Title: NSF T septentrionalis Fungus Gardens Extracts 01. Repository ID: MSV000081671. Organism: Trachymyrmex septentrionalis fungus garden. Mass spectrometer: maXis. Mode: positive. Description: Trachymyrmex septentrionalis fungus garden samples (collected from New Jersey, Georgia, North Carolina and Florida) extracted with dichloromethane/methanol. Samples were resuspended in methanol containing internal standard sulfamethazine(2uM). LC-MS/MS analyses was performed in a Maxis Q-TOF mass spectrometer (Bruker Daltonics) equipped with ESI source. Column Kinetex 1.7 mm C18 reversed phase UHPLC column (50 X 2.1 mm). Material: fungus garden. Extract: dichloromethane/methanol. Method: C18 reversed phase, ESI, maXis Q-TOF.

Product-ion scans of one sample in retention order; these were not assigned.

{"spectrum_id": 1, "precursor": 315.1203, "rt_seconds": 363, "mz_values": [268.2612,269.2630,313.2682,197.1291,313.3162,270.2750,241.2220,198.1397,185.0972,189.9804], "intensity_values": [100.0,27.0,7.0,6.5,6.1,5.7,4.0,3.7,3.6,3.4]}

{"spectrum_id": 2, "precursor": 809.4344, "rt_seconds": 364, "mz_values": [356.1783,257.1110,441.2317,369.2078,357.1814,355.1947,328.1860,258.1177,284.1562,442.2351], "intensity_values": [100.0,55.4,38.1,22.2,19.8,14.2,12.1,8.8,8.6,8.3]}

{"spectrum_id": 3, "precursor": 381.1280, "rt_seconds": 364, "mz_values": [381.1270,281.1878,282.1927,229.0988,231.1111,362.1898,244.1122,193.1045,215.0827,228.0912], "intensity_values": [100.0,11.4,3.4,2.2,2.0,1.7,1.6,1.6,1.6,1.4]}

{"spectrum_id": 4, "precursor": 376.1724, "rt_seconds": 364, "mz_values": [244.1109,341.1192,360.1728,343.1474,230.1059,255.0808,259.1295,215.0846,227.0886,247.0764], "intensity_values": [100.0,50.6,48.3,46.4,45.8,43.3,41.9,39.9,39.7,36.6]}

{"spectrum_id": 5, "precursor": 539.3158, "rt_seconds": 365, "mz_values": [256.1274,271.1264,324.2268,270.1444,211.1444,355.1925,383.2268,243.1281,325.2311,356.2058], "intensity_values": [100.0,55.9,48.4,48.2,47.8,28.3,27.2,16.5,14.7,14.5]}

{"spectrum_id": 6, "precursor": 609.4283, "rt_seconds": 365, "mz_values": [324.2260,211.1417,409.2744,183.1472,325.2255,212.1456,201.1562,410.2817,310.2166,270.1447], "intensity_values": [100.0,64.6,17.0,16.7,15.7,7.2,6.3,5.5,4.7,3.6]}

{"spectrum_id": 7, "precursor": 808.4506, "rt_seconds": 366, "mz_values": [355.1945,256.1264,440.2467,356.1974,441.2485,257.1298,327.1996,284.1576,369.2109,313.1851], "intensity_values": [100.0,57.1,41.1,18.8,9.8,9.1,8.4,5.9,5.3,4.2]}

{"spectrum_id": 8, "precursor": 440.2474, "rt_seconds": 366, "mz_values": [256.1251,353.2404,228.1324,257.1297,211.0712,198.0967,203.1414,203.0640,419.1708,286.1862], "intensity_values": [100.0,40.8,34.4,28.7,25.8,24.8,24.4,24.2,23.1,22.8]}

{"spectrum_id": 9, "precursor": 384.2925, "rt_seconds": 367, "mz_values": [282.1930,193.1003,283.1932,310.1728,179.0798,382.1327,213.0952,256.1565,173.1419,336.1823], "intensity_values": [100.0,60.4,59.9,56.2,46.0,28.0,24.2,20.2,19.3,19.3]}

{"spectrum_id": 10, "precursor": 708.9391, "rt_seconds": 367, "mz_values": [355.1944,369.2107,256.1266,440.2461,409.2773,692.4299,324.2255,284.1562,395.2628,356.1980], "intensity_values": [100.0,88.4,80.6,78.0,55.1,29.0,24.2,19.4,18.9,18.2]}

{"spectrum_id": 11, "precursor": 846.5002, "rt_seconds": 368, "mz_values": [612.4031,639.3411,412.2157,440.2489,795.4347,653.3593,710.3774,807.9956,613.4077,381.2465], "intensity_values": [100.0,52.1,42.5,40.8,36.1,34.0,32.9,30.8,30.1,22.4]}

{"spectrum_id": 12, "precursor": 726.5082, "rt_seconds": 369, "mz_values": [439.2878,354.2365,496.3083,326.2409,270.1448,368.2530,355.2370,440.2860,241.1515,324.2267], "intensity_values": [100.0,83.1,40.0,38.6,31.5,22.5,22.4,21.5,20.7,19.5]}

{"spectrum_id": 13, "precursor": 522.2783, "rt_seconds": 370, "mz_values": [337.2698,350.2644,338.2736,319.2607,245.2300,263.2344,339.2784,189.1622,214.1543,184.0730], "intensity_values": [100.0,16.5,11.7,7.9,7.7,7.5,5.0,3.9,3.1,3.0]}

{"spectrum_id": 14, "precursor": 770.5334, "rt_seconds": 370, "mz_values": [384.2457,483.3145,356.2507,366.2379,385.2484,540.3344,271.1620,484.3186,368.2509,467.3168], "intensity_values": [100.0,72.3,41.5,34.7,26.1,24.7,22.5,18.0,17.4,11.9]}

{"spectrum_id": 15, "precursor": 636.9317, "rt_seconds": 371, "mz_values": [468.2769,369.2120,409.2761,553.3322,201.1610,324.2280,256.1281,469.2809,554.3284,370.2140], "intensity_values": [100.0,58.6,39.2,32.7,30.6,28.4,26.7,22.0,17.6,15.4]}

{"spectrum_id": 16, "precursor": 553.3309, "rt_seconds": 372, "mz_values": [270.1422,369.2101,271.1455,228.1312,183.1180,327.2054,242.1473,473.1972,256.1329,200.1374], "intensity_values": [100.0,40.1,22.2,15.3,9.7,9.6,8.4,8.3,7.8,7.6]}

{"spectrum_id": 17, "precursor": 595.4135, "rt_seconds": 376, "mz_values": [310.2102,197.1268,311.2121,395.2627,201.1575,198.1303,396.2661,593.3408,593.8424,211.1425], "intensity_values": [100.0,50.3,21.5,20.1,10.4,5.6,5.2,5.1,4.8,4.6]}

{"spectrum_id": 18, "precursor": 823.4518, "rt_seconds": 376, "mz_values": [370.1951,369.2100,257.1113,455.2465,256.1267,454.2617,342.1990,371.1966,456.2546,258.1132], "intensity_values": [100.0,59.3,56.5,50.9,24.4,22.9,18.3,18.2,15.7,12.7]}

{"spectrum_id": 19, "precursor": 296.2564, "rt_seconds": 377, "mz_values": [296.2527,226.2165,264.0464,210.1039,180.0767,211.2020,238.2096,278.2082,192.1010,226.0800], "intensity_values": [100.0,47.1,23.2,17.2,16.9,14.5,14.4,13.5,13.3,13.3]}

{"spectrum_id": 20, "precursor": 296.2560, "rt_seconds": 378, "mz_values": [296.2573,266.2445,226.2150,294.3092,294.1930,198.1359,189.0849,277.1458,196.1985,207.1195], "intensity_values": [100.0,43.8,41.4,11.2,11.0,9.7,8.4,8.4,8.1,7.9]}

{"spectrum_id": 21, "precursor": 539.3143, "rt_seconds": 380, "mz_values": [256.1276,355.1960,257.1296,228.1337,327.2009,483.2480,200.1368,356.1958,389.7325], "intensity_values": [100.0,21.2,10.9,8.8,7.7,5.9,5.8,4.3,3.4]}

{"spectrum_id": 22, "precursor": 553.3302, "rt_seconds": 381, "mz_values": [256.1274,369.2120,257.1314,389.7359,380.7303,370.2109,214.1560,324.1894,390.2389,228.1327], "intensity_values": [100.0,22.7,18.1,17.5,6.7,5.3,5.0,4.9,4.5,4.0]}

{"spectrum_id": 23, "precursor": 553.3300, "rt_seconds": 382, "mz_values": [256.1266,257.1313,369.2123,389.7396,380.7322,370.2154,390.7363,244.1113,395.7333,332.0770], "intensity_values": [100.0,29.6,28.6,21.0,18.8,17.2,14.6,14.5,11.9,10.6]}

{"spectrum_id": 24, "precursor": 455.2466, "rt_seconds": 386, "mz_values": [353.2432,257.1112,354.2479,258.1148,297.1836,203.1417,241.1211,215.1368,191.1414,355.2528], "intensity_values": [100.0,60.7,44.2,8.9,8.5,7.7,5.7,5.5,5.3,4.6]}

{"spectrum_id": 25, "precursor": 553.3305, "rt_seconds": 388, "mz_values": [270.1428,369.2097,271.1462,257.1105,200.1384,370.2092,228.1341,327.2005,256.1265,309.1917], "intensity_values": [100.0,26.3,19.7,11.7,7.1,7.0,6.4,6.2,5.3,3.6]}

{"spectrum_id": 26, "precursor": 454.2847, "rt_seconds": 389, "mz_values": [313.2719,353.2451,314.2738,354.2490,282.2764,256.1264,191.1429,257.2454,239.2352], "intensity_values": [100.0,41.9,20.5,17.7,16.8,15.1,3.6,3.1,3.1]}

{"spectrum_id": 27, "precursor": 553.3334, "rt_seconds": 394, "mz_values": [256.1288,369.2125,257.1314,341.2176,370.2139,214.1554,242.1480], "intensity_values": [100.0,20.6,13.0,5.4,4.7,4.1,3.6]}

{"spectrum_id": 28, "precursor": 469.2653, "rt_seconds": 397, "mz_values": [271.1280,270.1454,272.1306,197.1286,396.1209,215.1404,229.1178,362.9879,466.2521,259.1136], "intensity_values": [100.0,54.0,25.4,21.6,8.8,8.1,7.8,7.4,6.8,6.1]}

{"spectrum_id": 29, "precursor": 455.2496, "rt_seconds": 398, "mz_values": [257.1135,258.1162,355.2051,376.2028,409.3086,256.1287,215.1395,373.1320,342.2008,365.2841], "intensity_values": [100.0,11.8,10.5,7.4,6.2,6.1,5.9,5.4,5.1,4.9]}

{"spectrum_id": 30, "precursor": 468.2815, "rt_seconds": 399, "mz_values": [465.2461,270.1451,466.2510,271.1314,214.1540,337.2191,224.1395,465.3846,205.0474,424.1823], "intensity_values": [100.0,55.1,52.5,12.9,8.8,8.3,7.8,6.1,5.0,4.5]}

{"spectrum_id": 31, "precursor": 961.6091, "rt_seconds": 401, "mz_values": [469.2676,468.2813,482.2959,370.1988,554.3198,383.2291,270.1446,553.3330,369.2126,567.3502], "intensity_values": [100.0,82.5,76.0,51.7,51.4,47.7,47.2,45.9,40.7,36.0]}

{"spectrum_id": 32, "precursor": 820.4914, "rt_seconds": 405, "mz_values": [383.2280,270.1444,468.2803,384.2264,469.2778,271.1432,369.2122,256.1293,268.1653,353.2177], "intensity_values": [100.0,87.4,44.8,23.7,15.0,13.2,11.7,8.0,7.9,6.3]}

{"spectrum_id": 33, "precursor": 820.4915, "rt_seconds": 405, "mz_values": [383.2274,270.1441,468.2796,384.2211,369.2130,271.1320,469.2780,256.1294,370.1995,454.2621], "intensity_values": [100.0,85.7,48.8,26.7,21.5,19.0,14.5,11.1,10.7,9.3]}

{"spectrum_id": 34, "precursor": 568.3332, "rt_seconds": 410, "mz_values": [271.1279,384.2117,272.1310,215.1389,356.2140,243.1321,270.1429,385.2150,296.1945], "intensity_values": [100.0,20.9,11.8,8.0,6.9,6.7,6.0,3.9,3.7]}

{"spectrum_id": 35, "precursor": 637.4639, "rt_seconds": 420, "mz_values": [324.2285,338.2436,211.1438,225.1619,423.2945,229.1914,409.2780,183.1512,197.1623,325.2340], "intensity_values": [100.0,67.2,44.1,28.2,21.5,18.4,17.4,17.4,12.4,10.3]}

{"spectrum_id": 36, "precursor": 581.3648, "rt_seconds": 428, "mz_values": [270.1434,383.2270,271.1470,296.1949,242.1481,256.1293,355.2301,214.1540,384.2276,211.1448], "intensity_values": [100.0,19.9,14.3,11.8,9.6,9.0,6.5,6.4,5.3,3.9]}

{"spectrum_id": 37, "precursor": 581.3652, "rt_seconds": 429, "mz_values": [270.1442,383.2274,271.1461,242.1489,296.1958,256.1295,211.1448,355.2351,384.2330,310.2119], "intensity_values": [100.0,20.5,19.2,10.0,8.9,7.3,7.1,5.7,5.4,5.2]}

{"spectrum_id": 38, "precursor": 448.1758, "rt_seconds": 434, "mz_values": [448.1746,404.1857,191.1423,300.0509,405.1908,227.1062,269.1531,283.1684,232.0399,406.1866], "intensity_values": [100.0,61.0,21.3,15.2,13.1,10.1,5.9,5.6,5.4,3.7]}

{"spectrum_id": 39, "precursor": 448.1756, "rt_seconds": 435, "mz_values": [448.1755,404.1849,300.0497,191.1410,227.1071,405.1871,209.0964,199.1081,232.0426,269.1530], "intensity_values": [100.0,81.5,46.4,45.4,19.7,14.8,11.7,8.4,7.7,7.1]}

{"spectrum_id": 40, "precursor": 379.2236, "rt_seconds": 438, "mz_values": [300.0512,260.1367,197.0949,260.0187,379.2212,261.1380,175.0701,244.1096,196.0845,183.1132], "intensity_values": [100.0,99.2,83.6,64.3,40.2,26.9,20.6,18.7,16.7,15.5]}

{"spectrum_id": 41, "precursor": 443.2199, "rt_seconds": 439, "mz_values": [231.0777,249.0914,259.0782,250.0922,263.1073,272.0575,232.0887,330.1388,440.3334,232.1129], "intensity_values": [100.0,97.2,45.4,43.9,43.7,39.9,26.2,25.1,17.2,14.1]}

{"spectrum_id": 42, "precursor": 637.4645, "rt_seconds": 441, "mz_values": [324.2273,211.1425,409.2791,229.1897,183.1502,212.1460,325.2345,520.3493,310.2112,323.2389], "intensity_values": [100.0,44.2,25.7,18.7,13.6,12.0,10.4,6.3,6.1,5.8]}

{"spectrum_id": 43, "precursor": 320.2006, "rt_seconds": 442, "mz_values": [255.2068,259.1509,245.1402,187.1516,271.2428,318.3155,189.0738,273.2545,167.9934,205.0973], "intensity_values": [100.0,87.1,66.1,64.4,63.7,58.6,56.9,56.6,56.2,51.5]}

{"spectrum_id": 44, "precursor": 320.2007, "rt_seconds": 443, "mz_values": [187.1492,271.2428,199.1580,225.1235,189.0753,273.2608,191.0804,256.2124,203.1795,175.0562], "intensity_values": [100.0,97.6,91.9,91.9,81.0,78.6,71.8,69.3,61.3,54.4]}

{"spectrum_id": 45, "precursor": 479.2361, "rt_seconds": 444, "mz_values": [477.3174,263.1244,385.2328,310.1252,432.2323,387.2116,311.1275,231.1187,386.2415,433.2411], "intensity_values": [100.0,93.8,42.9,41.4,20.2,17.3,14.0,12.6,10.9,7.7]}

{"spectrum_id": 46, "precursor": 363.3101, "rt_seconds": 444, "mz_values": [286.0374,260.0193,280.1686,183.0816,308.2921,283.2626,261.0219,340.3192,236.2030,231.1184], "intensity_values": [100.0,66.4,35.0,19.3,19.3,19.1,17.6,17.2,14.4,14.1]}

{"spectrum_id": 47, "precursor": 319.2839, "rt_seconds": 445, "mz_values": [231.1161,257.2261,190.0759,173.1333,255.2127,245.1380,189.0732,229.1800,217.1027,181.0720], "intensity_values": [100.0,90.5,83.8,72.3,61.7,60.9,59.7,51.0,49.8,47.0]}

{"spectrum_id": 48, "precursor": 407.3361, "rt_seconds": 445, "mz_values": [303.1352,251.1068,309.0906,225.0888,237.1586,329.1512,191.1436,223.1443,197.1319,221.1295], "intensity_values": [100.0,98.2,67.2,48.0,35.2,33.8,27.4,21.8,18.5,17.5]}

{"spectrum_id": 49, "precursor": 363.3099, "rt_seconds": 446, "mz_values": [286.0345,229.1003,195.1044,260.0201,308.2917,280.1708,232.0899,230.1099,283.2649,167.9897], "intensity_values": [100.0,89.8,63.8,60.1,56.3,52.8,43.7,38.0,33.5,31.3]}

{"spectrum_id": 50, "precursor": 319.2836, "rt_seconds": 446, "mz_values": [245.1305,185.1288,216.0834,199.1483,255.2186,259.1216,189.0771,215.1804,269.2314,291.0971], "intensity_values": [100.0,89.2,80.9,80.2,76.7,73.6,68.3,67.7,65.9,64.1]}

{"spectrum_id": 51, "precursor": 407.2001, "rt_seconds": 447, "mz_values": [303.1338,251.1055,225.0887,329.1521,304.1404,407.1985,405.3455,199.0704,389.1165,193.0557], "intensity_values": [100.0,93.5,50.2,29.0,24.9,22.1,16.2,16.0,14.0,11.3]}

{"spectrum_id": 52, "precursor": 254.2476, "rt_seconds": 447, "mz_values": [254.2460,183.1171,199.1453,197.1306,198.1822,199.9672,236.2349,237.1731,212.2119,200.1947], "intensity_values": [100.0,44.6,38.7,33.7,25.0,24.7,20.1,17.0,15.8,14.8]}

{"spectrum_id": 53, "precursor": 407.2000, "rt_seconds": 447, "mz_values": [251.1042,306.0946,303.1377,225.0902,407.2027,209.1384,281.2197,191.1419,222.1451,330.1589], "intensity_values": [100.0,52.8,46.2,45.2,42.1,26.2,26.0,23.3,22.9,21.8]}

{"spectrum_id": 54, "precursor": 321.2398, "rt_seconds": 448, "mz_values": [321.2441,255.2178,187.1464,183.1137,177.0691,191.0865,185.1287,201.1598,217.1035,191.1432], "intensity_values": [100.0,55.5,47.2,46.4,46.1,43.4,42.8,41.7,40.1,39.2]}

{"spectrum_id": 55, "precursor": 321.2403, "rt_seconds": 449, "mz_values": [191.0919,207.1363,229.1905,203.0807,271.2471,204.0947,247.2143,229.1547,212.1579,233.1282], "intensity_values": [100.0,86.4,83.9,74.6,74.6,70.8,66.5,64.6,64.0,64.0]}

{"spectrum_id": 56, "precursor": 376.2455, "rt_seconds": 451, "mz_values": [376.2484,359.1868,294.1843,264.1156,244.1092,293.1726,272.1389,316.2264,292.1629,205.0950], "intensity_values": [100.0,58.7,34.5,34.0,31.9,17.6,17.4,15.9,14.7,13.5]}

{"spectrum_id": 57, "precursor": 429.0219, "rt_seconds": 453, "mz_values": [262.0352,263.0381,167.9937,234.0388,264.0322], "intensity_values": [100.0,11.8,11.6,8.2,5.1]}

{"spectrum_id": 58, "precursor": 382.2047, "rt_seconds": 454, "mz_values": [364.1178,362.3370,274.1553,231.1191,229.0976,246.2294,217.1001,210.0553,257.2277,228.0995], "intensity_values": [100.0,67.3,63.6,58.1,47.7,42.8,41.2,32.9,32.9,30.7]}

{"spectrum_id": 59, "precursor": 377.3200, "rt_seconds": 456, "mz_values": [279.1385,377.3216,294.1835,280.1400,323.1608,295.1873,248.1046,237.1622,359.1917,251.1792], "intensity_values": [100.0,47.8,45.0,38.9,32.4,31.7,28.3,27.6,26.1,20.3]}

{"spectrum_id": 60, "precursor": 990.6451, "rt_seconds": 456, "mz_values": [990.6436,988.6241,355.1958,613.3618,377.3232,496.3159,369.2021,809.4656,744.4971,463.2753], "intensity_values": [100.0,9.0,6.9,4.3,4.1,3.3,3.2,3.2,3.1,2.9]}
